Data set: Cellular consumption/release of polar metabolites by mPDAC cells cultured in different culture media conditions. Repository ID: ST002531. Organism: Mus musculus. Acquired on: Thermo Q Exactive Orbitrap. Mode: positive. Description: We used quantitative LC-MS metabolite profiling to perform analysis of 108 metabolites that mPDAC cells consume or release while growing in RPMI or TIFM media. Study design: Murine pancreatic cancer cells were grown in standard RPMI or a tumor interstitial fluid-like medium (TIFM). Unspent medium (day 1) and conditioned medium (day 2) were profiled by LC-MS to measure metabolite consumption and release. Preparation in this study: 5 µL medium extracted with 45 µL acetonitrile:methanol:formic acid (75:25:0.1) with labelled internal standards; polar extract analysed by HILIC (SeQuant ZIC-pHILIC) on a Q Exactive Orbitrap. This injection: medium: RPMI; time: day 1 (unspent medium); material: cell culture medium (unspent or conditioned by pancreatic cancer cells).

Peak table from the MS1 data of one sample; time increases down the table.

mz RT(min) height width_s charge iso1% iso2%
271.363 6.14 1.4e5 20 - - -
108.151 6.14 1.4e5 18 - - -
287.218 6.14 1.4e5 19 - - -
437.017 6.14 1.3e5 15 - - -
71.804 6.14 1.3e5 8 - - -
586.853 6.14 1.3e5 14 - - -
74.539 6.14 1.2e5 12 - - -
109.809 6.14 1.2e5 18 - - -
79.115 6.14 1.1e5 17 - - -
485.010 6.14 9.9e4 12 - - -
74.225 6.14 9.1e4 7 - - -
74.221 6.14 8.5e4 12 - - -
209.093 6.16 6.6e5 17 - - -
95.061 6.16 3.4e5 48 - - -
425.302 6.16 3.3e5 14 - - -
134.118 6.16 3.3e5 27 - - -
210.080 6.16 2.6e5 48 - - -
662.509 6.16 2.4e5 18 - - -
263.197 6.16 2.3e5 9 - - -
444.271 6.16 2.1e5 14 - - -
350.413 6.16 2.1e5 15 - - -
260.874 6.16 1.8e5 7 - - -
184.731 6.16 1.8e5 17 - - -
865.301 6.16 1.8e5 10 - - -
167.082 6.16 1.8e5 12 - - -
188.445 6.16 1.6e5 18 - - -
128.709 6.16 1.5e5 15 - - -
227.562 6.16 1.5e5 17 - - -
206.295 6.16 1.5e5 11 - - -
256.783 6.16 1.5e5 12 - - -
215.095 6.16 1.4e5 18 - - -
161.097 6.16 1.4e5 11 - - -
125.920 6.16 1.3e5 15 - - -
312.403 6.16 1.3e5 18 - - -
103.912 6.16 1.3e5 15 - - -
85.225 6.16 1.2e5 8 - - -
74.852 6.16 1.2e5 17 - - -
85.232 6.16 1.2e5 10 - - -
75.486 6.16 1.0e5 19 - - -
72.699 6.16 1.0e5 17 - - -
74.217 6.16 9.1e4 12 - - -
107.609 6.16 8.9e4 15 - - -
469.437 6.18 6.3e5 19 1 36 -
159.568 6.18 3.5e5 10 - - -
218.123 6.18 3.0e5 13 - - -
454.006 6.18 1.9e5 15 - - -
469.812 6.18 1.8e5 15 - - -
168.776 6.18 1.8e5 14 - - -
294.448 6.18 1.8e5 17 - - -
753.778 6.18 1.7e5 18 - - -
647.459 6.18 1.7e5 26 - - -
197.556 6.18 1.7e5 14 - - -
250.887 6.18 1.6e5 18 - - -
149.337 6.18 1.6e5 8 - - -
119.328 6.18 1.6e5 15 - - -
522.380 6.18 1.5e5 20 - - -
73.029 6.18 1.5e5 17 - - -
74.241 6.18 1.4e5 13 - - -
85.229 6.18 1.4e5 12 - - -
162.562 6.18 1.2e5 19 - - -
105.999 6.18 1.0e5 7 - - -
82.647 6.18 7.8e4 25 - - -
237.197 6.20 4.2e5 249 - - -
168.139 6.20 2.5e5 43 - - -
384.323 6.20 2.2e5 111 - - -
203.103 6.20 2.1e5 23 - - -
668.325 6.20 2.1e5 11 - - -
662.497 6.20 1.7e5 18 - - -
340.718 6.20 1.6e5 11 - - -
638.335 6.20 1.4e5 11 - - -
411.563 6.20 1.4e5 15 - - -
97.533 6.20 1.4e5 14 - - -
188.500 6.20 1.3e5 7 - - -
340.728 6.20 1.3e5 8 - - -
517.422 6.20 1.2e5 20 - - -
98.816 6.20 1.2e5 20 - - -
116.011 6.20 1.2e5 11 - - -
113.241 6.20 1.2e5 8 - - -
506.430 6.20 1.1e5 13 - - -
78.099 6.20 9.9e4 13 - - -
176.066 6.22 5.4e5 17 - - -
132.126 6.22 4.5e5 13 - - -
514.313 6.22 2.2e5 18 - - -
523.468 6.22 2.1e5 13 - - -
200.165 6.22 2.0e5 39 - - -
132.166 6.22 1.9e5 15 - - -
144.156 6.22 1.4e5 12 - - -
424.124 6.24 2.5e5 7 - - -
143.082 6.24 1.8e5 12 - - -
303.149 6.24 1.7e5 7 - - -
238.181 6.24 1.6e5 150 - - -
159.624 6.24 1.5e5 7 - - -
237.137 6.26 5.2e5 21 - - -
148.071 6.26 1.7e5 11 - - -
361.082 6.26 1.6e5 29 - - -
315.159 6.26 1.5e5 20 - - -
199.170 6.26 1.0e5 16 - - -
205.905 6.26 9.3e4 6 - - -
395.814 6.26 8.6e4 13 - - -
332.150 6.26 8.0e4 12 - - -
355.369 6.28 3.7e5 341 - - -
164.092 6.28 1.8e5 21 - - -
257.170 6.28 1.3e5 13 - - -
226.181 6.30 1.8e5 57 - - -
194.103 6.30 6.9e4 11 - - -
228.233 6.30 6.4e4 10 - - -
339.346 6.32 5.5e5 317 - - -
172.097 6.32 1.6e5 7 - - -
148.994 6.32 9.9e4 11 - - -
358.209 6.32 7.2e4 12 - - -
162.105 6.34 1.3e5 13 - - -
231.124 6.34 9.9e4 11 - - -
170.118 6.34 8.8e4 10 - - -
191.104 6.36 2.1e5 26 - - -
210.113 6.36 8.6e4 6 - - -
175.119 6.38 2.1e5 64 - - -
290.123 6.38 1.6e5 19 - - -
157.170 6.38 1.0e5 11 - - -
129.102 6.38 1.0e5 16 - - -
222.113 6.38 9.5e4 11 - - -
171.138 6.38 8.6e4 11 - - -
117.066 6.38 7.7e4 10 - - -
192.945 6.40 7.1e4 7 - - -
192.160 6.40 6.7e4 5 - - -
213.154 6.42 3.7e5 17 - - -
107.967 6.42 1.0e5 20 - - -
388.343 6.42 9.5e4 6 - - -
416.216 6.42 8.5e4 13 - - -
228.098 6.42 8.5e4 6 - - -
468.390 6.44 7.3e4 13 - - -
241.155 6.46 5.9e5 292 1 17 -
193.134 6.46 2.9e5 51 - - -
176.094 6.46 2.7e5 8 - - -
150.067 6.46 2.4e5 14 - - -
335.093 6.46 1.2e5 6 - - -
204.124 6.48 5.8e5 14 - - -
130.087 6.48 2.1e5 16 - - -
162.076 6.50 5.0e5 18 - - -
166.090 6.50 3.2e5 14 - - -
356.372 6.50 1.4e5 10 - - -
680.480 6.50 1.1e5 19 - - -
199.181 6.52 5.2e5 32 - - -
159.569 6.52 2.7e5 7 - - -
400.888 6.52 2.1e5 25 - - -
129.066 6.52 2.0e5 42 - - -
132.142 6.54 4.9e5 14 - - -
313.177 6.54 3.2e5 48 - - -
262.145 6.54 1.8e5 12 - - -
303.228 6.54 1.7e5 13 - - -
290.270 6.54 1.6e5 69 - - -
383.218 6.54 1.5e5 11 - - -
120.085 6.54 1.4e5 7 - - -
74.852 6.54 1.3e5 8 - - -
85.218 6.54 1.2e5 8 - - -
74.231 6.54 1.2e5 7 - - -
159.566 6.56 4.3e5 8 - - -
523.464 6.56 2.8e5 13 - - -
188.503 6.56 2.1e5 7 - - -
119.328 6.56 1.8e5 18 - - -
197.555 6.56 1.7e5 21 - - -
261.043 6.56 1.5e5 17 - - -
244.118 6.56 1.4e5 15 - - -
271.445 6.56 1.4e5 8 - - -
97.533 6.56 1.3e5 25 - - -
74.234 6.56 1.2e5 14 - - -
85.222 6.56 1.1e5 14 - - -
257.150 6.58 3.4e5 12 - - -
245.186 6.58 3.4e5 6 - - -
79.029 6.58 3.3e5 231 - - -
865.323 6.58 3.2e5 15 - - -
444.271 6.58 2.4e5 14 - - -
424.001 6.58 2.2e5 19 - - -
75.032 6.58 2.0e5 18 - - -
541.362 6.58 1.8e5 20 - - -
586.860 6.58 1.7e5 26 - - -
301.948 6.58 1.6e5 17 - - -
88.810 6.58 1.4e5 18 - - -
115.018 6.58 1.4e5 15 - - -
85.261 6.58 1.4e5 15 - - -
96.145 6.58 1.2e5 11 - - -
72.399 6.58 1.1e5 23 - - -
75.486 6.58 1.1e5 31 - - -
85.189 6.58 1.0e5 10 - - -
72.081 6.58 9.4e4 12 - - -
159.089 6.60 3.5e5 27 - - -
91.113 6.60 2.9e5 21 - - -
350.415 6.60 2.7e5 13 - - -
463.948 6.60 2.6e5 12 - - -
159.624 6.60 2.3e5 17 - - -
276.091 6.60 2.1e5 30 - - -
384.582 6.60 2.1e5 23 - - -
85.204 6.60 2.0e5 10 - - -
184.730 6.60 1.9e5 18 - - -
192.273 6.60 1.8e5 15 - - -
287.219 6.60 1.8e5 18 - - -
264.963 6.60 1.8e5 21 - - -
168.776 6.60 1.8e5 30 - - -
109.809 6.60 1.7e5 17 - - -
411.558 6.60 1.6e5 8 - - -
106.000 6.60 1.6e5 18 - - -
98.793 6.60 1.4e5 10 - - -
121.251 6.60 1.3e5 21 - - -
98.002 6.60 1.3e5 14 - - -
312.403 6.60 1.3e5 10 - - -
107.608 6.60 1.3e5 30 - - -
85.182 6.60 1.3e5 13 - - -
74.221 6.60 1.3e5 12 - - -
506.432 6.60 1.3e5 18 - - -
74.540 6.60 1.1e5 13 - - -
186.169 6.62 4.4e5 25 - - -
638.267 6.62 4.2e5 14 - - -
263.197 6.62 3.7e5 7 - - -
425.301 6.62 3.7e5 6 - - -
865.303 6.62 3.0e5 11 - - -
221.093 6.62 2.9e5 19 - - -
306.182 6.62 2.9e5 21 - - -
112.087 6.62 2.7e5 6 - - -
213.094 6.62 2.5e5 19 - - -
470.440 6.62 2.5e5 14 - - -
177.070 6.62 2.2e5 26 - - -
294.445 6.62 2.2e5 17 - - -
261.061 6.62 2.2e5 6 - - -
159.506 6.62 2.2e5 12 - - -
237.907 6.62 1.9e5 17 - - -
128.709 6.62 1.9e5 18 - - -
221.040 6.62 1.9e5 23 - - -
92.482 6.62 1.9e5 18 - - -
341.045 6.62 1.8e5 11 - - -
245.197 6.62 1.6e5 18 - - -
211.764 6.62 1.6e5 23 - - -
108.151 6.62 1.6e5 18 - - -
162.562 6.62 1.5e5 21 - - -
437.020 6.62 1.4e5 13 - - -
79.115 6.62 1.4e5 20 - - -
99.431 6.62 1.4e5 21 - - -
74.216 6.62 1.4e5 18 - - -
86.420 6.62 1.4e5 18 - - -
201.665 6.62 1.2e5 19 - - -
86.104 6.62 1.1e5 12 - - -
159.564 6.64 4.7e5 14 - - -
182.061 6.64 3.3e5 13 - - -
272.135 6.64 2.9e5 15 - - -
232.140 6.64 2.8e5 21 - - -
329.141 6.64 2.3e5 18 - - -
753.788 6.64 2.3e5 13 - - -
250.889 6.64 2.3e5 12 - - -
201.160 6.64 2.1e5 11 - - -
469.811 6.64 2.0e5 13 - - -
232.648 6.64 2.0e5 19 - - -
546.307 6.64 2.0e5 11 - - -
463.644 6.64 2.0e5 6 - - -
100.112 6.64 1.9e5 12 - - -
514.313 6.64 1.9e5 21 - - -
325.179 6.64 1.9e5 14 - - -
438.380 6.64 1.8e5 24 - - -
115.984 6.64 1.8e5 10 - - -
826.716 6.64 1.8e5 8 - - -
463.934 6.64 1.7e5 8 - - -
98.824 6.64 1.7e5 7 - - -
668.214 6.64 1.7e5 13 - - -
216.327 6.64 1.6e5 30 - - -
104.427 6.64 1.6e5 27 - - -
158.611 6.64 1.6e5 25 - - -
129.102 6.64 1.5e5 12 - - -
240.171 6.64 1.5e5 20 - - -
411.564 6.64 1.5e5 26 - - -
74.225 6.64 1.4e5 13 - - -
89.217 6.64 1.4e5 24 - - -
113.241 6.64 1.3e5 10 - - -
165.625 6.64 1.3e5 30 - - -
85.214 6.64 1.3e5 11 - - -
88.798 6.64 1.3e5 12 - - -
78.099 6.64 1.2e5 17 - - -
102.889 6.64 1.2e5 18 - - -
98.819 6.64 1.2e5 12 - - -
111.505 6.64 9.8e4 10 - - -
176.066 6.66 4.2e5 18 - - -
123.103 6.66 2.5e5 12 - - -
149.337 6.66 2.0e5 13 - - -
144.157 6.66 1.8e5 11 - - -
256.781 6.66 1.7e5 21 - - -
360.174 6.66 1.5e5 12 - - -
94.785 6.66 1.5e5 21 - - -
115.618 6.66 1.5e5 23 - - -
81.207 6.66 1.4e5 17 - - -
85.206 6.66 1.4e5 11 - - -
81.562 6.66 1.3e5 23 - - -
82.647 6.66 1.2e5 25 - - -
469.437 6.68 6.2e5 19 - - -
152.048 6.68 5.0e5 197 - - -
277.200 6.68 2.7e5 177 - - -
638.276 6.68 2.7e5 8 - - -
523.470 6.68 1.8e5 23 - - -
215.095 6.68 1.7e5 21 - - -
98.786 6.68 1.3e5 10 - - -
90.042 6.68 1.1e5 31 - - -
84.064 6.68 1.1e5 25 - - -
73.917 6.68 9.3e4 10 - - -
155.155 6.70 6.2e5 24 - - -
132.080 6.70 5.9e5 11 - - -
376.140 6.70 4.5e5 18 - - -
244.191 6.70 2.3e5 13 - - -
377.050 6.70 2.1e5 12 - - -
294.062 6.70 1.6e5 13 - - -
85.202 6.70 1.0e5 11 - - -
311.033 6.72 6.0e5 18 - - -
331.223 6.72 3.1e5 19 - - -
98.816 6.72 1.6e5 6 - - -
125.920 6.72 1.4e5 18 - - -
287.221 6.72 1.2e5 20 - - -
272.080 6.74 5.8e5 15 - - -
198.113 6.74 1.6e5 24 - - -
523.456 6.74 1.2e5 6 - - -
167.035 6.74 1.0e5 12 - - -
482.405 6.74 9.7e4 12 - - -
206.244 6.74 8.5e4 17 - - -
312.403 6.76 1.0e5 7 - - -
98.827 6.76 9.4e4 7 - - -
74.236 6.76 7.0e4 8 - - -
150.051 6.78 6.8e5 11 - - -
424.113 6.78 2.2e5 8 - - -
315.159 6.78 2.2e5 32 - - -
341.008 6.78 1.3e5 11 - - -
464.245 6.78 1.2e5 10 - - -
245.195 6.78 8.4e4 6 - - -
96.145 6.78 7.3e4 15 - - -
422.128 6.80 5.2e5 13 - - -
260.163 6.80 4.0e5 25 - - -
336.327 6.80 1.8e5 41 - - -
234.015 6.80 1.2e5 19 - - -
136.097 6.80 1.1e5 13 - - -
150.074 6.82 4.9e5 7 - - -
361.147 6.82 4.0e5 14 - - -
477.167 6.82 3.9e5 11 - - -
314.108 6.82 3.1e5 27 - - -
131.163 6.82 2.0e5 24 - - -
74.024 6.82 1.8e5 11 - - -
171.942 6.82 1.7e5 6 - - -
73.611 6.82 9.3e4 10 - - -
172.097 6.84 2.1e5 10 - - -
150.010 6.84 2.1e5 13 - - -
115.988 6.84 1.2e5 17 - - -
753.775 6.84 1.1e5 10 - - -
228.124 6.84 1.1e5 7 - - -
94.053 6.84 1.1e5 21 - - -
130.062 6.84 8.9e4 22 - - -
74.852 6.84 8.5e4 19 - - -
130.864 6.84 7.7e4 18 - - -
115.952 6.84 7.1e4 13 - - -
74.244 6.84 6.5e4 18 - - -
150.048 6.86 3.2e5 14 - - -
102.055 6.86 1.7e5 21 - - -
647.459 6.86 1.4e5 32 - - -
170.118 6.86 1.1e5 6 - - -
350.419 6.86 9.3e4 19 - - -
416.215 6.86 8.2e4 27 - - -
123.056 6.86 7.2e4 31 - - -
116.064 6.86 5.6e4 12 - - -
388.191 6.88 4.4e5 14 - - -
134.031 6.88 1.8e5 17 - - -
341.049 6.88 1.4e5 23 - - -
226.181 6.88 1.4e5 66 - - -
198.088 6.88 1.3e5 25 - - -
89.071 6.88 9.9e4 20 - - -
210.113 6.88 8.8e4 10 - - -
152.032 6.88 8.1e4 23 - - -
119.962 6.88 8.0e4 17 - - -
103.912 6.88 7.7e4 8 - - -
74.210 6.88 7.3e4 10 - - -
93.018 6.88 5.9e4 10 - - -
144.081 6.90 4.1e5 20 - - -
194.023 6.90 3.2e5 18 - - -
154.072 6.90 9.0e4 13 - - -
173.115 6.90 7.4e4 8 - - -
85.195 6.90 6.8e4 10 - - -
151.056 6.92 5.8e5 14 - - -
138.049 6.92 2.7e5 16 - - -
130.066 6.92 1.6e5 20 - - -
487.394 6.92 1.5e5 20 - - -
118.065 6.92 1.3e5 18 - - -
90.037 6.92 1.1e5 16 - - -
443.229 6.92 9.3e4 11 - - -
506.437 6.92 8.6e4 20 - - -
224.336 6.92 8.0e4 5 - - -
78.099 6.92 6.9e4 12 - - -
87.603 6.92 6.3e4 16 - - -
74.233 6.92 6.0e4 6 - - -
146.060 6.94 6.5e5 18 - - -
159.092 6.94 6.3e5 18 - - -
170.060 6.94 2.8e5 18 - - -
150.070 6.94 2.7e5 18 - - -
249.062 6.94 2.3e5 18 - - -
74.024 6.94 2.1e5 8 - - -
150.108 6.94 2.0e5 10 - - -
227.080 6.94 1.8e5 20 - - -
409.188 6.94 1.6e5 11 - - -
87.027 6.94 1.4e5 14 - - -
416.186 6.94 1.2e5 10 - - -
171.138 6.94 1.0e5 16 - - -
464.208 6.94 8.0e4 11 - - -
